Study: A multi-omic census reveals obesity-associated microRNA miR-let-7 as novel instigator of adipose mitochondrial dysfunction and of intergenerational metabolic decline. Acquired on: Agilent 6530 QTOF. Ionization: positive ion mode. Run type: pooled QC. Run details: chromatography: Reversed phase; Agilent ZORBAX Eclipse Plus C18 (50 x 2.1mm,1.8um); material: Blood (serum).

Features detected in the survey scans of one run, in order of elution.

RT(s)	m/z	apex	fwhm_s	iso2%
269	511.215	1.6e3	2	-
269	473.260	1.4e3	2	-
269	410.719	5.5e3	2	-
269	883.287	5.2e3	3	-
269	245.136	4.6e3	2	-
269	114.067	3.9e3	30	-
269	757.380	2.9e3	5	-
269	883.125	2.7e3	4	-
269	77.039	1.7e3	3	-
269	263.077	1.5e3	6	-
269	202.045	1.3e3	2	-
269	757.248	3.8e3	2	-
269	413.200	3.7e3	2	-
269	883.117	3.2e3	3	-
269	757.665	2.2e3	2	-
269	275.011	1.4e3	2	-
269	145.043	1.2e3	5	-
269	424.190	1.2e3	2	-
269	120.080	1.1e3	2	-
269	354.177	9.4e2	2	-
270	1044.434	1.9e3	2	-
270	599.338	1.8e3	2	-
270	178.122	1.5e3	19	-
270	195.997	1.2e3	4	-
270	258.171	1.1e3	1	-
270	522.719	1.2e3	2	-
270	503.304	1.2e3	2	-
270	232.150	1.0e3	2	-
270	217.109	1.0e3	3	-
270	541.263	8.3e2	4	-
270	460.274	4.3e3	2	-
270	136.050	2.0e3	5	-
270	316.214	1.7e3	3	-
270	465.228	1.5e3	2	-
270	235.054	1.1e3	2	-
271	254.137	3.1e3	2	-
271	514.228	1.2e3	2	-
271	110.010	1.2e3	12	-
271	96.961	8.9e2	22	-
271	90.009	8.7e2	19	-
